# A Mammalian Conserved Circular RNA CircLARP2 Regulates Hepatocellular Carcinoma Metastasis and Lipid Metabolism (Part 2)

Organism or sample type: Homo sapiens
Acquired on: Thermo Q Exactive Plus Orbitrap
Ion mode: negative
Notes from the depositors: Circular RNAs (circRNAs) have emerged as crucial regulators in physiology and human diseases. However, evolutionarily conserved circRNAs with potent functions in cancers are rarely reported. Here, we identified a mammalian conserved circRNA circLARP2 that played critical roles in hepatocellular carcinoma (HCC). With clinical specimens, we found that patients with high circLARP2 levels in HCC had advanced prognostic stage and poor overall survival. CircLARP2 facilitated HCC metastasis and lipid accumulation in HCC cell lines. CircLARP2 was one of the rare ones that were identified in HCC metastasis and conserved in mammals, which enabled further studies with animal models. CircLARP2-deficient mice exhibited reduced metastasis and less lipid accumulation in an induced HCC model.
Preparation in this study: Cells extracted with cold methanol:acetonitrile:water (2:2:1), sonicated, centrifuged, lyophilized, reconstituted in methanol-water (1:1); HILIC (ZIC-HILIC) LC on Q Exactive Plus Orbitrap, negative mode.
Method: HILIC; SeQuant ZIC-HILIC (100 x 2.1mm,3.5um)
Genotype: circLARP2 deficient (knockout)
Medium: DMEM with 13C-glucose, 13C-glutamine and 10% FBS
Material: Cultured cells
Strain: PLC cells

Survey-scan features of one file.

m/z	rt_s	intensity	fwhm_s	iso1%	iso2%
310.083	38	2.7e5	1	-	-
325.035	38	2.6e5	5	-	-
168.018	38	1.8e5	2	-	-
167.836	38	1.6e5	4	-	-
337.073	38	1.6e5	3	-	-
549.084	38	1.4e5	3	-	-
309.070	39	9.4e5	2	-	-
326.038	39	7.5e5	6	-	-
138.041	39	6.8e5	2	-	-
250.085	39	5.4e5	2	-	-
310.064	39	5.3e5	2	-	-
303.050	39	5.0e5	2	-	-
310.074	39	4.8e5	2	-	-
279.039	39	4.8e5	1	-	-
311.067	39	4.2e5	1	-	-
623.185	39	4.0e5	3	-	-
620.175	39	3.6e5	8	-	-
286.053	39	3.6e5	2	-	-
248.079	39	3.5e5	1	-	-
622.181	39	3.4e5	3	-	-
225.110	39	3.2e5	1	-	-
285.122	39	2.7e5	4	-	-
180.859	39	2.7e5	4	-	-
306.060	39	2.6e5	2	-	-
284.046	39	2.6e5	2	-	-
305.057	39	2.5e5	1	-	-
307.064	39	2.4e5	2	-	-
281.045	39	2.3e5	2	-	-
173.056	39	2.3e5	2	-	-
309.079	39	2.1e5	2	-	-
616.162	39	1.9e5	4	-	-
243.062	39	1.8e5	1	-	-
304.053	39	1.8e5	2	-	-
176.067	39	1.7e5	1	-	-
305.047	39	1.6e5	2	-	-
199.037	39	1.6e5	3	-	-
282.049	39	7.0e5	2	-	-
136.024	39	5.7e5	3	-	-
234.028	39	4.3e5	7	-	-
119.017	39	4.3e5	2	-	-
619.172	39	4.1e5	7	-	-
323.028	39	4.0e5	5	-	-
283.052	39	3.7e5	2	-	-
154.928	39	3.7e5	7	-	-
551.091	39	2.9e5	3	-	-
113.027	39	2.5e5	4	-	-
311.077	39	2.4e5	1	-	-
309.089	39	2.4e5	2	-	-
288.104	39	2.4e5	1	-	-
246.072	39	2.1e5	2	-	-
324.032	39	2.1e5	4	-	-
285.050	39	1.8e5	2	-	-
142.876	39	1.7e5	2	-	-
236.799	39	1.4e5	3	-	-
259.022	39	6.1e5	7	-	-
176.047	39	6.1e5	3	-	-
177.051	39	6.0e5	4	-	-
265.042	39	4.9e5	5	-	-
110.985	39	3.7e5	4	-	-
133.061	39	1.8e5	2	-	-
300.884	39	1.5e5	2	-	-
174.041	40	6.6e5	3	-	-
189.858	40	2.6e5	4	-	-
618.168	40	2.4e5	3	-	-
133.014	40	2.0e5	3	-	-
119.947	40	2.0e5	5	-	-
548.080	40	1.9e5	5	-	-
171.020	40	1.5e5	3	-	-
643.160	40	1.5e5	4	-	-
173.843	40	1.5e5	3	-	-
159.845	40	2.9e5	4	-	-
111.020	40	2.5e5	7	-	-
253.843	40	2.1e5	2	-	-
182.861	40	1.6e5	2	-	-
114.019	40	1.5e5	5	-	-
112.999	40	1.4e5	110	-	-
179.057	40	8.2e5	3	-	-
168.850	40	2.8e5	5	-	-
280.061	40	1.6e5	4	-	-
112.023	40	1.5e5	4	-	-
255.840	40	2.7e5	2	-	-
146.867	40	2.7e5	5	-	-
195.080	40	1.9e5	2	-	-
178.859	40	1.7e5	5	-	-
168.832	40	1.5e5	4	-	-
221.903	40	1.5e5	4	-	-
156.895	41	4.0e5	6	-	-
165.844	41	4.0e5	7	-	-
123.878	41	2.7e5	7	-	-
174.861	41	1.7e5	5	-	-
175.044	41	1.5e5	3	-	-
170.847	41	3.2e5	6	-	-
164.839	41	5.7e5	2	-	-
152.046	41	3.0e5	4	-	-
144.870	41	2.9e5	4	-	-
211.831	41	1.6e5	7	-	-
154.898	42	4.8e5	6	-	-
129.867	42	3.8e5	8	-	-
203.844	42	2.8e5	6	-	-
168.949	42	2.5e5	4	-	-
346.670	42	2.4e5	4	-	-
443.678	42	2.3e5	6	-	-
348.667	42	2.7e5	4	-	-
344.674	42	1.5e5	3	-	-
121.029	42	3.1e5	2	-	-
288.712	42	1.8e5	3	-	-
177.845	43	6.9e5	8	-	-
179.842	43	6.8e5	7	-	-
125.024	43	1.4e5	119	-	-
181.838	43	2.4e5	6	-	-
362.051	43	2.0e5	10	-	-
222.842	43	2.3e5	5	-	-
130.051	43	2.0e5	115	-	-
217.865	44	6.3e5	21	-	-
441.681	44	4.4e5	5	-	-
439.684	44	3.7e5	6	-	-
187.873	44	3.2e5	10	-	-
189.870	44	1.9e5	11	-	-
224.839	44	1.8e5	3	-	-
437.687	44	1.5e5	6	-	-
221.834	44	1.5e5	5	-	-
218.817	44	6.9e5	3	-	-
220.814	44	6.4e5	3	-	-
367.067	44	5.1e5	11	-	-
368.071	44	4.0e5	13	-	-
186.865	44	3.6e5	10	-	-
132.049	44	3.0e5	1	-	-
164.927	44	3.0e5	18	-	-
309.070	44	2.4e5	2	-	-
271.087	44	7.1e5	2	-	-
270.083	44	6.7e5	2	-	-
269.080	44	5.3e5	2	-	-
275.100	44	5.0e5	2	-	-
308.067	44	3.5e5	2	-	-
287.101	44	1.5e5	2	-	-
343.083	44	1.5e5	8	-	-
259.816	45	3.5e5	10	-	-
130.875	45	1.7e5	63	-	-
293.894	45	1.4e5	2	-	-
315.968	45	1.4e5	2	-	-
128.035	45	4.5e5	4	-	-
132.049	45	4.4e5	1	-	-
180.066	45	3.7e5	2	-	-
218.896	45	3.3e5	2	-	-
195.080	45	2.8e5	2	-	-
222.811	45	2.2e5	3	-	-
193.072	45	1.9e5	5	-	-
155.874	45	1.8e5	3	-	-
178.920	45	1.7e5	2	-	-
122.894	45	1.5e5	12	-	-
183.848	45	1.4e5	3	-	-
216.899	45	4.6e5	2	-	-
181.930	45	2.8e5	2	-	-
213.889	45	2.6e5	2	-	-
215.886	45	2.0e5	2	-	-
325.997	45	1.5e5	2	-	-
191.959	45	1.5e5	2	-	-
138.907	46	3.8e5	70	-	-
197.902	46	3.0e5	89	-	-
416.608	46	2.3e5	2	-	-
225.897	46	4.3e5	97	-	-
135.902	46	3.0e5	73	-	-
418.605	46	1.4e5	3	-	-
283.871	46	2.1e5	2	-	-
281.874	47	2.2e5	2	-	-
245.897	47	2.2e5	2	-	-
287.798	47	1.5e5	31	-	-
119.026	47	4.4e5	2	-	-
120.029	47	4.2e5	2	-	-
210.929	47	3.8e5	2	-	-
220.957	47	1.9e5	3	-	-
247.894	47	1.6e5	2	-	-
118.023	47	1.5e5	2	-	-
117.019	47	3.0e5	5	-	-
159.894	47	1.5e5	92	-	-
126.031	48	2.6e5	134	-	-
273.827	49	2.1e5	2	-	-
275.824	49	1.9e5	2	-	-
227.894	49	1.6e5	96	-	-
170.871	49	7.2e5	74	-	-
144.066	49	1.6e5	114	-	-
132.868	50	3.9e5	2	-	-
172.868	51	5.0e5	71	-	-
265.989	51	2.4e5	5	-	-
276.017	51	7.2e5	5	8	-
150.983	51	1.4e5	7	-	-
134.865	51	2.3e5	33	-	-
141.868	51	2.0e5	69	-	-
132.868	51	3.7e5	5	-	-
160.893	51	1.5e5	89	-	-
123.009	52	1.6e5	136	-	-
182.896	52	3.5e5	68	-	-
196.894	53	1.9e5	31	-	-
196.028	53	8.0e5	3	5	5
310.857	54	1.3e5	76	-	-
316.801	57	1.6e5	60	-	-
131.035	58	2.6e5	104	-	-
297.827	58	3.4e5	73	-	-
235.944	58	1.5e5	3	-	-
187.861	60	4.3e5	68	-	-
132.868	60	3.3e5	46	-	-
311.038	60	1.6e5	2	-	-
310.002	61	8.2e5	2	13	-
176.058	61	3.4e5	2	-	-
299.973	61	2.6e5	2	-	-
132.068	61	2.6e5	2	-	-
164.071	61	2.0e5	2	-	-
133.052	61	1.9e5	2	-	-
152.978	61	4.2e5	78	-	-
230.956	61	1.8e5	77	-	-
150.983	61	1.5e5	8	-	-
145.931	62	7.3e5	96	-	-
272.023	62	2.7e5	2	12	-
286.091	62	1.7e5	2	-	-
118.030	63	3.0e5	59	-	-
146.961	64	1.8e5	119	-	-
326.830	65	2.9e5	65	8	-
252.829	66	1.5e5	62	-	-
158.082	67	2.3e5	6	-	-
256.955	67	2.2e5	90	-	-
521.774	67	1.5e5	62	18	-
375.843	67	1.4e5	76	-	-
336.859	71	6.7e5	61	-	-
298.835	73	2.1e5	63	-	-
305.861	74	1.4e5	63	-	-
189.858	74	3.0e5	70	-	-
228.960	74	1.5e5	92	-	-
188.933	76	1.9e5	68	-	-
150.983	77	1.5e5	11	-	-
308.864	78	4.4e5	61	-	-
307.856	78	9.3e5	67	-	-
179.936	78	1.9e5	87	-	-
244.975	81	1.5e5	3	-	-
170.941	83	2.3e5	65	-	-
349.013	86	2.9e5	3	15	-
203.082	86	1.4e5	3	-	-
229.874	86	3.2e5	107	-	-
181.050	87	3.3e5	3	-	-
144.943	87	2.8e5	68	-	-
206.973	87	4.3e5	89	-	-
150.983	87	1.7e5	8	-	-
224.084	87	1.7e5	3	-	-
154.974	89	4.6e5	77	-	-
162.893	89	2.1e5	98	-	-
172.958	89	1.9e5	87	-	-
239.903	89	3.8e5	97	-	-
262.858	89	2.2e5	61	-	-
320.886	90	3.3e5	67	-	-
120.066	90	4.3e5	159	-	-
453.786	91	2.1e5	58	-	-
352.854	92	1.4e5	77	-	-
263.866	94	1.6e5	65	-	-
340.836	96	2.1e5	58	-	-
154.947	96	1.5e5	82	-	-
476.776	96	1.5e5	59	-	-
144.030	98	1.7e5	3	-	-
408.788	99	1.6e5	55	-	-
198.936	109	8.4e5	73	-	-
114.951	112	1.7e5	72	-	-
172.098	122	6.0e5	2	8	-
159.066	130	2.4e5	3	-	-
265.851	131	1.7e5	45	-	-
121.029	133	7.1e5	3	7	-
219.845	133	6.4e5	53	-	-
129.056	134	1.3e5	13	-	-
243.171	134	2.6e5	2	-	-
191.058	136	1.7e5	2	-	-
249.978	137	3.4e5	76	-	-
254.101	138	1.9e5	2	-	-
247.119	139	2.9e5	2	14	-
277.156	139	1.7e5	2	-	-
255.822	141	6.3e5	26	-	-
257.819	141	6.2e5	28	-	-
221.842	141	4.4e5	51	-	-
259.816	141	2.1e5	25	-	-
131.071	141	1.7e5	2	-	-
186.077	141	4.2e5	2	16	22
259.081	141	2.8e5	2	-	-
189.087	141	2.4e5	2	-	-
190.091	141	2.0e5	2	-	-
320.075	142	1.8e5	2	13	-
245.103	142	2.0e5	2	-	-
195.064	143	1.8e5	2	-	-
247.100	144	2.4e5	2	-	-
245.093	144	1.4e5	2	-	-
182.988	146	4.1e5	9	-	-
221.947	146	3.2e5	79	-	-
217.108	146	2.2e5	2	-	-
329.122	147	1.5e5	2	-	-
312.114	147	1.5e5	2	-	-
144.045	148	2.2e5	2	-	-
200.129	148	2.2e5	2	-	-
307.112	149	3.6e5	2	16	-
193.050	149	2.2e5	7	-	-
119.947	149	1.5e5	45	-	-
261.036	149	2.7e5	2	-	-
239.054	149	1.6e5	2	-	-
241.073	150	1.9e5	2	-	-
142.051	151	2.8e5	2	-	-
175.097	151	2.8e5	2	-	-
227.093	151	3.6e5	2	11	-
365.888	151	1.4e5	55	-	-
125.097	153	3.2e5	2	9	-
277.067	153	3.5e5	2	12	-
267.038	153	1.8e5	2	-	-
345.054	153	1.7e5	2	-	-
464.286	154	1.7e5	2	22	-
168.103	154	1.9e5	2	-	-
225.113	155	3.5e5	2	13	-
189.113	155	2.3e5	3	-	-
171.103	156	3.2e5	4	-	-
214.145	156	2.2e5	2	-	-
296.890	157	1.8e5	38	-	-
137.024	158	1.9e5	6	-	-
169.087	158	2.5e5	2	-	-
183.005	158	2.2e5	2	-	-
344.244	160	3.6e5	2	19	-
229.062	160	3.0e5	2	15	-
145.087	161	5.4e5	2	10	-
280.622	161	2.6e5	9	32	-
287.140	161	8.0e5	2	17	-
433.105	161	5.8e5	2	18	-
501.093	161	1.8e5	2	-	-
423.076	161	1.6e5	2	-	-
201.113	162	7.6e5	2	10	-
333.092	162	6.1e5	2	16	-
401.079	162	4.2e5	2	19	-
289.102	162	3.0e5	2	19	-
223.028	162	2.3e5	2	-	-
890.570	162	1.5e5	43	-	-
223.095	163	1.4e5	2	-	-
190.051	164	4.5e5	2	10	-
369.239	164	2.4e5	2	21	-
359.211	164	1.5e5	2	-	-
304.080	164	1.4e5	2	-	-
156.066	164	3.5e5	3	-	-
269.140	164	2.4e5	2	14	-
228.160	166	4.4e5	2	10	-
885.551	166	2.4e5	45	71	-
258.916	166	2.0e5	30	-	-
394.891	169	2.8e5	34	-	-
236.096	169	2.2e5	3	-	-
152.035	169	1.7e5	2	-	-
173.118	171	1.8e5	3	-	-
305.118	172	4.6e5	2	20	-
362.875	172	2.4e5	35	25	-
326.903	172	2.4e5	32	-	-
403.234	172	1.4e5	2	-	-
649.174	172	1.7e5	2	44	78
217.087	174	2.8e5	2	-	-
215.129	174	4.7e5	2	15	-
888.561	174	2.3e5	48	-	-
187.942	174	7.1e5	93	-	-
367.906	174	2.0e5	77	-	-
179.071	174	1.7e5	4	-	-
439.247	175	2.6e5	3	29	33
864.562	175	1.4e5	34	-	-
403.270	175	2.1e5	3	24	-
887.559	175	1.7e5	45	-	-
299.919	175	3.0e5	98	-	-
329.233	175	1.4e5	3	-	-
159.102	177	1.4e5	3	-	-
310.164	177	3.5e5	2	21	-
431.229	177	2.1e5	3	-	-
241.145	177	1.8e5	3	-	-
227.129	179	1.8e5	2	-	-
251.092	181	1.6e5	2	-	-
221.082	182	1.8e5	3	-	-
529.261	182	2.1e5	2	26	23
774.561	184	1.8e5	32	-	-
119.907	184	1.7e5	35	-	-
345.228	184	1.5e5	7	-	-
305.118	185	2.3e5	2	-	-
773.557	185	2.0e5	51	-	-
251.096	185	1.8e5	3	-	-
357.093	185	2.3e5	2	-	-
289.106	185	1.7e5	2	-	-
200.851	185	1.4e5	17	-	-
397.221	185	1.4e5	4	-	-
221.118	186	3.7e5	2	16	-
317.101	186	2.9e5	2	-	-
229.144	187	1.9e5	3	-	-
129.936	187	1.8e5	46	-	-
399.239	187	1.6e5	3	-	-
327.218	187	1.5e5	5	-	-
207.102	188	8.4e5	2	14	-
251.092	188	2.8e5	2	-	-
179.108	188	1.5e5	2	-	-
770.547	189	1.5e5	29	-	-
118.900	190	1.7e5	11	-	-
209.155	190	2.1e5	2	-	-
786.531	190	1.7e5	45	-	-
253.145	190	3.2e5	2	-	-
764.527	190	1.9e5	40	-	-
773.166	190	1.5e5	2	45	84
173.035	191	2.7e5	2	-	-
191.108	192	3.6e5	2	12	-
838.547	192	1.6e5	18	-	-
775.564	192	1.7e5	38	-	-
763.524	192	3.2e5	48	-	-
